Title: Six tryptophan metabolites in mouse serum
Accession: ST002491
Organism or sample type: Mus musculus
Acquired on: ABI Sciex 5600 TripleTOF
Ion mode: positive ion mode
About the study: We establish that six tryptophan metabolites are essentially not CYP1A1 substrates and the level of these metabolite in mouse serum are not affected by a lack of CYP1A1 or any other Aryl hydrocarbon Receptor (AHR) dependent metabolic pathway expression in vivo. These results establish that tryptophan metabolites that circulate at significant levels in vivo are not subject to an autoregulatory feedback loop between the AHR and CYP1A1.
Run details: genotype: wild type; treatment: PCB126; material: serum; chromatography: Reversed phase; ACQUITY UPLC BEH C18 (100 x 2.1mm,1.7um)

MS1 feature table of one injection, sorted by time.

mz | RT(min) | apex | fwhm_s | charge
512.3372 | 12.24 | 4.9e3 | 12 | 1
290.2700 | 12.28 | 5.2e3 | 7 | -
302.2162 | 12.36 | 1.5e4 | 7 | -
464.2851 | 12.36 | 2.8e3 | 12 | -
309.1320 | 12.40 | 1.6e4 | 10 | 1
331.2120 | 12.40 | 5.0e3 | 17 | -
353.1592 | 12.40 | 4.4e3 | 14 | 1
457.3330 | 12.40 | 3.6e3 | 19 | 1
313.2023 | 12.40 | 2.5e3 | 14 | -
439.3223 | 12.40 | 2.3e3 | 14 | 1
425.2158 | 12.44 | 9.9e4 | 7 | 1
403.2340 | 12.44 | 6.6e4 | 7 | 1
385.2237 | 12.44 | 1.5e4 | 10 | -
420.2604 | 12.44 | 1.4e4 | 10 | -
257.1754 | 12.44 | 7.5e3 | 7 | -
397.1848 | 12.44 | 6.8e3 | 17 | -
583.2575 | 12.44 | 5.3e3 | 10 | -
456.1462 | 12.44 | 5.0e3 | 10 | -
459.1543 | 12.44 | 3.4e3 | 10 | -
457.1523 | 12.44 | 3.0e3 | 10 | -
392.2297 | 12.44 | 3.0e3 | 12 | 1
373.2755 | 12.47 | 1.5e4 | 10 | -
368.2803 | 12.47 | 6.8e3 | 10 | -
441.2117 | 12.47 | 5.1e3 | 21 | -
436.2558 | 12.47 | 3.3e3 | 17 | 1
392.2830 | 12.47 | 2.6e3 | 7 | -
391.2854 | 12.47 | 2.3e3 | 10 | -
356.2787 | 12.51 | 2.5e3 | 14 | -
344.2802 | 12.55 | 7.5e3 | 10 | -
357.2802 | 12.55 | 5.0e3 | 14 | -
237.1490 | 12.59 | 2.4e3 | 10 | -
352.2251 | 12.67 | 3.5e3 | 12 | -
417.2495 | 12.71 | 4.2e4 | 7 | -
471.3482 | 12.71 | 3.8e3 | 14 | 1
400.2434 | 12.71 | 3.7e3 | 7 | -
358.2961 | 12.71 | 2.9e3 | 12 | -
408.3099 | 12.75 | 7.7e3 | 33 | 1
370.2967 | 12.79 | 1.7e4 | 7 | 1
367.2103 | 12.79 | 6.0e3 | 14 | 1
345.2284 | 12.79 | 3.7e3 | 7 | -
394.2950 | 12.79 | 3.1e3 | 14 | -
339.2147 | 12.87 | 4.0e3 | 12 | 1
346.1695 | 12.91 | 2.3e3 | 14 | -
378.2421 | 12.95 | 1.3e4 | 7 | 1
241.1418 | 12.95 | 3.6e3 | 10 | -
350.2556 | 12.95 | 3.5e3 | 10 | -
431.2658 | 12.99 | 2.9e4 | 12 | -
469.3328 | 12.99 | 2.8e3 | 12 | 1
372.3121 | 13.03 | 2.7e4 | 7 | -
300.2901 | 13.03 | 3.5e3 | 12 | -
683.3209 | 13.07 | 3.8e3 | 10 | -
211.1330 | 13.07 | 2.6e3 | 14 | -
415.2126 | 13.15 | 3.7e5 | 10 | 1
437.1950 | 13.15 | 1.9e5 | 10 | 1
432.2398 | 13.15 | 5.2e4 | 7 | 1
460.2708 | 13.15 | 2.1e4 | 7 | 1
851.4022 | 13.15 | 1.9e4 | 10 | 1
453.1695 | 13.15 | 1.1e4 | 7 | -
281.1397 | 13.15 | 5.3e3 | 7 | -
302.3058 | 13.15 | 4.6e3 | 10 | -
337.2358 | 13.19 | 3.9e3 | 21 | -
445.2813 | 13.23 | 1.1e5 | 7 | 1
427.2707 | 13.23 | 5.7e4 | 7 | -
463.3109 | 13.23 | 6.7e3 | 12 | -
516.3093 | 13.23 | 4.7e3 | 10 | -
195.1016 | 13.23 | 3.5e3 | 10 | -
209.1176 | 13.23 | 2.5e3 | 10 | -
167.0700 | 13.23 | 2.3e3 | 10 | -
448.3436 | 13.27 | 1.2e4 | 10 | -
307.2641 | 13.27 | 8.1e3 | 19 | 1
492.3105 | 13.31 | 6.1e3 | 10 | -
337.1060 | 13.35 | 9.1e3 | 7 | -
385.2356 | 13.35 | 3.4e3 | 10 | -
381.3534 | 13.35 | 2.7e3 | 62 | -
441.3375 | 13.39 | 1.4e4 | 7 | 1
423.3279 | 13.39 | 5.6e3 | 14 | -
452.3162 | 13.39 | 3.1e3 | 7 | -
380.2576 | 13.43 | 7.4e4 | 7 | 1
400.3439 | 13.46 | 7.6e4 | 7 | -
357.2797 | 13.46 | 8.4e3 | 10 | 1
468.3101 | 13.50 | 2.7e5 | 7 | 1
490.2921 | 13.50 | 4.5e4 | 7 | -
471.3192 | 13.50 | 2.8e3 | 14 | -
542.3258 | 13.54 | 1.1e6 | 10 | 1
564.3085 | 13.54 | 1.4e5 | 10 | 1
500.2794 | 13.54 | 1.1e5 | 7 | 1
570.2868 | 13.54 | 1.0e4 | 10 | -
290.6405 | 13.54 | 9.9e3 | 12 | 2
299.6264 | 13.54 | 8.4e3 | 10 | -
522.2615 | 13.54 | 7.2e3 | 7 | 1
476.2799 | 13.54 | 7.0e3 | 10 | 1
524.3166 | 13.54 | 3.2e3 | 17 | -
580.2837 | 13.54 | 3.0e3 | 10 | -
598.2477 | 13.54 | 2.5e3 | 14 | -
558.3207 | 13.54 | 2.3e3 | 10 | -
566.3250 | 13.58 | 2.5e4 | 17 | 1
790.5614 | 13.58 | 6.5e3 | 21 | -
778.5412 | 13.58 | 6.3e3 | 48 | 1
530.3269 | 13.58 | 5.7e3 | 10 | -
726.4242 | 13.58 | 4.6e3 | 24 | 1
588.3080 | 13.58 | 4.2e3 | 7 | -
544.3861 | 13.58 | 2.7e3 | 10 | -
935.5333 | 13.58 | 2.6e3 | 14 | 1
504.3200 | 13.58 | 2.6e3 | 10 | -
610.4292 | 13.58 | 2.5e3 | 10 | -
518.3258 | 13.62 | 2.2e5 | 12 | 1
540.3077 | 13.62 | 5.3e4 | 10 | 1
382.2732 | 13.62 | 4.1e4 | 7 | -
496.3389 | 13.62 | 9.4e3 | 10 | -
506.3246 | 13.62 | 9.1e3 | 14 | -
804.5568 | 13.62 | 6.6e3 | 40 | 1
826.5386 | 13.62 | 2.4e3 | 31 | -
512.3366 | 13.66 | 5.6e4 | 7 | 1
534.3185 | 13.66 | 1.4e4 | 10 | -
455.3161 | 13.66 | 6.4e3 | 12 | -
357.2801 | 13.66 | 3.9e3 | 14 | -
952.5401 | 13.66 | 3.1e3 | 12 | -
987.6458 | 13.70 | 4.4e4 | 10 | -
452.2789 | 13.70 | 2.1e4 | 10 | -
275.6260 | 13.70 | 8.1e3 | 12 | -
505.3107 | 13.70 | 4.3e3 | 12 | -
494.3247 | 13.74 | 9.1e5 | 10 | 1
516.3075 | 13.74 | 1.2e5 | 10 | 1
497.3424 | 13.74 | 8.1e3 | 12 | -
385.2745 | 13.74 | 6.2e3 | 10 | -
476.3145 | 13.74 | 4.2e3 | 12 | -
524.2796 | 13.78 | 5.8e3 | 10 | -
855.5752 | 13.78 | 4.1e3 | 12 | -
639.4483 | 13.78 | 3.5e3 | 12 | -
822.5587 | 13.78 | 2.8e3 | 21 | -
295.2277 | 13.78 | 2.3e3 | 10 | -
595.9276 | 13.78 | 2.3e3 | 12 | -
636.3895 | 13.82 | 7.1e3 | 14 | 1
538.4237 | 13.82 | 5.7e3 | 10 | 1
556.3404 | 13.82 | 4.6e3 | 10 | -
558.2952 | 13.82 | 4.4e3 | 24 | -
547.2966 | 13.82 | 3.3e3 | 17 | -
559.2981 | 13.82 | 3.0e3 | 26 | -
361.2751 | 13.82 | 2.5e3 | 17 | -
526.2943 | 13.86 | 7.1e5 | 10 | 1
548.2771 | 13.86 | 3.5e4 | 10 | -
550.2821 | 13.86 | 3.0e3 | 12 | -
296.1599 | 13.86 | 2.5e3 | 12 | -
568.3410 | 13.90 | 3.5e6 | 7 | 1
590.3238 | 13.90 | 1.9e5 | 7 | 1
482.3255 | 13.90 | 9.1e4 | 7 | 1
303.6483 | 13.90 | 1.2e4 | 12 | -
671.4450 | 13.90 | 1.0e4 | 14 | -
584.3346 | 13.90 | 5.1e3 | 17 | -
588.3201 | 13.90 | 2.8e3 | 12 | -
544.3417 | 13.94 | 1.6e6 | 7 | 1
502.2943 | 13.94 | 2.6e5 | 10 | 1
478.2946 | 13.94 | 1.3e5 | 10 | 1
566.3240 | 13.94 | 8.6e4 | 10 | -
551.3162 | 13.94 | 8.0e3 | 19 | -
560.3026 | 13.94 | 7.2e3 | 17 | -
561.3024 | 13.94 | 4.5e3 | 17 | -
562.3008 | 13.94 | 3.8e3 | 12 | -
481.3020 | 13.94 | 3.5e3 | 17 | -
820.4665 | 13.94 | 3.4e3 | 26 | -
604.4356 | 13.94 | 2.4e3 | 14 | -
520.3409 | 13.98 | 5.0e6 | 10 | 1
518.6916 | 13.98 | 3.7e4 | 12 | -
502.3314 | 13.98 | 1.3e4 | 14 | -
536.3368 | 13.98 | 7.1e3 | 14 | -
542.3240 | 14.02 | 2.2e5 | 10 | 1
548.3022 | 14.02 | 2.8e4 | 12 | 2
623.4428 | 14.02 | 2.4e4 | 12 | 1
807.9703 | 14.02 | 1.9e4 | 14 | -
808.9716 | 14.02 | 1.7e4 | 7 | -
539.3161 | 14.02 | 1.7e4 | 10 | 2
279.6480 | 14.02 | 1.3e4 | 10 | -
288.6350 | 14.02 | 1.3e4 | 12 | -
605.4315 | 14.02 | 1.0e4 | 17 | -
798.9805 | 14.02 | 1.0e4 | 7 | -
531.3277 | 14.02 | 9.5e3 | 17 | -
289.6317 | 14.02 | 5.4e3 | 19 | -
271.6590 | 14.02 | 4.9e3 | 21 | -
624.4362 | 14.06 | 6.1e3 | 14 | -
567.3324 | 14.06 | 5.5e3 | 21 | -
678.4655 | 14.06 | 4.1e3 | 14 | -
650.4061 | 14.06 | 3.7e3 | 26 | -
532.3390 | 14.06 | 3.5e3 | 14 | -
779.5521 | 14.06 | 2.9e3 | 17 | -
561.8028 | 14.06 | 2.4e3 | 19 | -
528.3109 | 14.10 | 6.2e4 | 7 | 1
580.3648 | 14.10 | 7.8e3 | 10 | -
804.5541 | 14.10 | 6.0e3 | 21 | -
550.2953 | 14.10 | 4.6e3 | 24 | -
966.5214 | 14.10 | 2.9e3 | 48 | -
281.2465 | 14.10 | 2.3e3 | 19 | -
917.5214 | 14.10 | 2.3e3 | 21 | -
583.3955 | 14.10 | 2.3e3 | 10 | -
570.3571 | 14.14 | 3.3e5 | 7 | 1
508.3415 | 14.14 | 1.1e5 | 10 | 1
547.3599 | 14.14 | 4.9e4 | 10 | -
496.3413 | 14.18 | 2.0e6 | 7 | 1
454.2949 | 14.18 | 2.7e4 | 10 | -
478.3306 | 14.18 | 8.9e3 | 7 | -
518.3238 | 14.22 | 1.7e5 | 10 | 1
267.6487 | 14.22 | 1.2e4 | 10 | -
934.5308 | 14.22 | 6.0e3 | 29 | -
606.3797 | 14.22 | 4.7e3 | 36 | 1
662.4053 | 14.22 | 2.4e3 | 17 | -
365.1368 | 14.26 | 4.5e3 | 7 | -
677.4198 | 14.26 | 4.2e3 | 7 | -
480.3448 | 14.26 | 4.0e3 | 14 | -
504.3111 | 14.30 | 4.1e4 | 7 | 1
780.5571 | 14.30 | 1.1e4 | 21 | -
303.2335 | 14.30 | 4.4e3 | 17 | -
624.3939 | 14.30 | 2.8e3 | 17 | -
594.3796 | 14.30 | 2.8e3 | 10 | -
546.3579 | 14.34 | 1.2e6 | 7 | 1
568.3400 | 14.34 | 1.3e5 | 7 | 1
292.6558 | 14.34 | 1.1e4 | 7 | -
649.4572 | 14.34 | 7.3e3 | 12 | -
454.2948 | 14.38 | 1.1e5 | 7 | 1
599.4425 | 14.38 | 3.9e4 | 7 | -
276.6345 | 14.38 | 7.2e3 | 26 | -
297.1474 | 14.38 | 5.7e3 | 26 | -
534.2975 | 14.38 | 3.3e3 | 26 | -
856.5743 | 14.38 | 2.3e3 | 17 | -
496.3411 | 14.41 | 4.9e6 | 12 | 1
991.6763 | 14.41 | 3.0e6 | 7 | 1
494.7702 | 14.41 | 3.8e4 | 12 | -
478.3317 | 14.41 | 1.8e4 | 10 | -
771.9699 | 14.41 | 1.6e4 | 10 | 2
527.3239 | 14.41 | 1.0e4 | 14 | -
507.3255 | 14.41 | 8.1e3 | 21 | 2
524.3025 | 14.45 | 2.0e4 | 21 | 2
525.3021 | 14.45 | 1.4e4 | 21 | 1
515.3165 | 14.45 | 1.3e4 | 21 | -
763.4842 | 14.45 | 7.5e3 | 10 | -
755.4969 | 14.45 | 6.5e3 | 14 | -
521.3390 | 14.45 | 4.1e3 | 29 | -
785.4732 | 14.45 | 3.9e3 | 19 | -
518.3240 | 14.49 | 1.9e5 | 14 | 1
399.2522 | 14.49 | 1.0e4 | 10 | -
267.6483 | 14.49 | 9.3e3 | 14 | -
537.3119 | 14.49 | 5.6e3 | 12 | -
421.2343 | 14.49 | 4.9e3 | 7 | -
522.8024 | 14.49 | 3.8e3 | 10 | -
596.3746 | 14.53 | 1.4e4 | 12 | -
676.4225 | 14.53 | 5.5e3 | 38 | 1
792.5626 | 14.53 | 5.3e3 | 7 | -
702.5679 | 14.53 | 4.3e3 | 12 | -
586.3124 | 14.53 | 3.2e3 | 10 | -
744.4506 | 14.53 | 2.4e3 | 29 | -
780.5576 | 14.57 | 1.9e4 | 14 | 1
395.2221 | 14.57 | 1.5e4 | 10 | -
790.5624 | 14.57 | 8.1e3 | 29 | -
802.5392 | 14.57 | 7.5e3 | 10 | -
854.5737 | 14.57 | 6.6e3 | 31 | -
701.5626 | 14.57 | 4.6e3 | 12 | -
354.1945 | 14.57 | 4.3e3 | 10 | -
934.5396 | 14.57 | 4.2e3 | 21 | -
846.5587 | 14.57 | 4.0e3 | 10 | -
813.5533 | 14.57 | 3.7e3 | 10 | -
447.3109 | 14.57 | 3.3e3 | 12 | -
704.5030 | 14.57 | 2.9e3 | 10 | -
547.3615 | 14.61 | 1.8e4 | 7 | -
781.5565 | 14.61 | 8.6e3 | 19 | -
594.3772 | 14.61 | 3.4e3 | 17 | -
480.3114 | 14.65 | 5.8e4 | 10 | 1
540.3686 | 14.65 | 1.6e4 | 7 | -
502.2940 | 14.65 | 3.3e3 | 14 | -
522.3575 | 14.69 | 4.0e6 | 10 | 1
544.3406 | 14.69 | 2.1e5 | 14 | 1
550.3184 | 14.69 | 2.6e4 | 10 | 2
541.3315 | 14.69 | 1.9e4 | 12 | 2
810.9948 | 14.69 | 1.9e4 | 10 | -
625.4597 | 14.69 | 1.6e4 | 10 | 1
289.6425 | 14.69 | 1.4e4 | 12 | 2
280.6560 | 14.69 | 1.2e4 | 12 | 2
802.0096 | 14.69 | 9.1e3 | 10 | -
533.3416 | 14.69 | 7.8e3 | 12 | 2
290.6405 | 14.69 | 6.3e3 | 10 | -
809.4969 | 14.69 | 4.7e3 | 10 | -
810.4965 | 14.69 | 4.4e3 | 7 | -
560.3137 | 14.69 | 4.2e3 | 14 | 1
543.3324 | 14.69 | 3.5e3 | 17 | -
288.6428 | 14.69 | 3.0e3 | 10 | -
520.7054 | 14.73 | 1.4e4 | 17 | -
438.3004 | 14.73 | 7.8e3 | 7 | -
272.6676 | 14.73 | 6.0e3 | 10 | 2
572.3757 | 14.77 | 2.1e4 | 17 | 1
480.3467 | 14.77 | 1.4e4 | 10 | -
902.5433 | 14.77 | 5.0e3 | 38 | -
549.3795 | 14.77 | 4.6e3 | 7 | -
530.3267 | 14.77 | 3.9e3 | 29 | -
580.3659 | 14.77 | 3.7e3 | 17 | -
638.4614 | 14.77 | 2.8e3 | 10 | -
482.3634 | 14.81 | 1.2e5 | 10 | 1
504.3460 | 14.81 | 2.6e4 | 12 | 1
855.5754 | 14.81 | 4.4e3 | 17 | -
440.3164 | 14.81 | 4.2e3 | 14 | -
772.5558 | 14.81 | 3.8e3 | 14 | -
717.5582 | 14.85 | 3.1e3 | 26 | 1
566.4200 | 14.85 | 3.0e3 | 12 | -
782.5644 | 14.85 | 2.5e3 | 50 | -
548.3731 | 15.01 | 1.9e5 | 7 | 1
506.3275 | 15.01 | 4.4e3 | 7 | -
570.3560 | 15.05 | 3.2e4 | 7 | 1
729.5926 | 15.05 | 4.3e3 | 69 | 1
333.2805 | 15.05 | 2.9e3 | 17 | 1
464.3157 | 15.05 | 2.6e3 | 14 | -
510.3575 | 15.09 | 3.1e5 | 10 | 1
532.3394 | 15.09 | 6.0e4 | 10 | 1
508.3786 | 15.09 | 5.3e4 | 10 | 1
530.3598 | 15.09 | 1.0e4 | 10 | 1
468.3102 | 15.09 | 7.9e3 | 10 | -
274.6560 | 15.09 | 3.7e3 | 12 | 2
304.1557 | 15.09 | 2.5e3 | 14 | -
590.3839 | 15.13 | 3.9e4 | 7 | 1
730.5422 | 15.13 | 1.1e4 | 57 | -
790.5637 | 15.13 | 8.3e3 | 43 | -
284.2952 | 15.13 | 4.5e3 | 14 | -
570.2848 | 15.29 | 2.5e3 | 19 | 1
536.3733 | 15.40 | 1.9e4 | 14 | 1
458.3497 | 15.40 | 2.6e3 | 10 | 1
608.4673 | 15.44 | 1.2e4 | 26 | 1
558.3558 | 15.44 | 5.9e3 | 12 | -
277.2171 | 15.44 | 5.1e3 | 7 | -
630.4486 | 15.44 | 3.7e3 | 26 | 1
375.2526 | 15.44 | 3.0e3 | 10 | -
879.5706 | 15.44 | 2.6e3 | 36 | 1
752.5233 | 15.48 | 6.4e3 | 24 | 1
731.5447 | 15.48 | 5.6e3 | 71 | -
697.5285 | 15.48 | 4.5e3 | 21 | 1
445.3690 | 15.48 | 2.9e3 | 26 | -
346.2624 | 15.48 | 2.3e3 | 12 | -
844.5372 | 15.48 | 2.3e3 | 36 | -
283.2641 | 15.52 | 7.5e4 | 17 | 1
265.2536 | 15.52 | 4.0e4 | 12 | 1
380.2111 | 15.52 | 1.2e4 | 17 | 1
675.5466 | 15.52 | 1.0e4 | 19 | 1
247.2428 | 15.52 | 4.4e3 | 12 | 1
339.1845 | 15.52 | 4.0e3 | 19 | 1
822.5578 | 15.52 | 3.3e3 | 14 | 1
227.2014 | 15.52 | 2.6e3 | 12 | -
754.5400 | 15.52 | 2.4e3 | 36 | -
524.3732 | 15.56 | 9.7e5 | 7 | 1
482.3261 | 15.56 | 2.3e4 | 10 | 1
522.7095 | 15.56 | 4.8e3 | 10 | -
614.3438 | 15.56 | 4.4e3 | 10 | -
546.3556 | 15.60 | 1.6e5 | 10 | 1
281.6647 | 15.60 | 6.9e3 | 10 | 2
878.5586 | 15.60 | 5.5e3 | 40 | -
553.3336 | 15.60 | 3.3e3 | 7 | -
506.3626 | 15.60 | 3.1e3 | 17 | -
562.3287 | 15.60 | 3.1e3 | 10 | -
664.4240 | 15.60 | 2.7e3 | 31 | -
900.5456 | 15.60 | 2.5e3 | 29 | -
641.9373 | 15.60 | 2.4e3 | 10 | 2
632.9487 | 15.60 | 2.4e3 | 10 | -
311.1636 | 15.60 | 2.4e3 | 14 | -
888.5571 | 15.64 | 3.9e3 | 12 | 1
900.5569 | 15.64 | 2.7e3 | 17 | -
717.4539 | 15.64 | 2.7e3 | 17 | -
718.4628 | 15.64 | 2.6e3 | 12 | -
868.5373 | 15.68 | 2.5e3 | 55 | 1
813.5486 | 15.68 | 2.4e3 | 40 | -
793.5484 | 15.72 | 2.8e3 | 33 | -
423.2540 | 15.76 | 4.3e3 | 21 | 1
725.5604 | 15.80 | 7.4e4 | 21 | 1
502.5004 | 15.80 | 4.7e3 | 38 | -
772.5520 | 15.80 | 3.6e3 | 21 | 1
329.2713 | 15.80 | 2.7e3 | 36 | -
397.3842 | 15.80 | 2.6e3 | 29 | 1
285.2796 | 15.80 | 2.3e3 | 14 | -
343.2875 | 15.84 | 6.0e4 | 24 | 2
400.7661 | 15.84 | 5.6e3 | 21 | -
812.5444 | 15.84 | 4.1e3 | 74 | -
429.3204 | 15.84 | 2.4e3 | 12 | -
336.3281 | 15.84 | 2.3e3 | 10 | -
703.5782 | 15.88 | 1.8e5 | 55 | 1
550.3899 | 15.88 | 1.4e4 | 10 | 1
371.2664 | 15.88 | 5.8e3 | 21 | 2
401.7660 | 15.88 | 3.3e3 | 52 | 1
380.2538 | 15.88 | 3.1e3 | 52 | -
424.3650 | 15.88 | 2.5e3 | 12 | -
310.3116 | 15.92 | 8.1e3 | 24 | 1
878.5463 | 15.92 | 2.6e3 | 7 | -
482.3261 | 15.96 | 8.4e4 | 10 | 1
312.1624 | 15.96 | 3.3e3 | 14 | -
464.3167 | 15.96 | 2.8e3 | 10 | -
524.3725 | 16.00 | 4.2e6 | 10 | 1
546.3557 | 16.00 | 2.0e5 | 12 | 1
522.7096 | 16.00 | 2.8e4 | 10 | -
552.3344 | 16.00 | 2.6e4 | 10 | 2
627.4743 | 16.00 | 2.6e4 | 10 | -
543.3466 | 16.00 | 1.9e4 | 10 | 2
814.0192 | 16.00 | 1.9e4 | 10 | 2
506.3633 | 16.00 | 1.3e4 | 10 | 1
281.6637 | 16.00 | 1.3e4 | 12 | 2
805.5319 | 16.00 | 1.1e4 | 7 | -
290.6504 | 16.00 | 1.1e4 | 14 | 2
555.3554 | 16.00 | 9.9e3 | 10 | 1
535.3579 | 16.00 | 8.2e3 | 10 | -
551.3335 | 16.00 | 7.6e3 | 10 | -
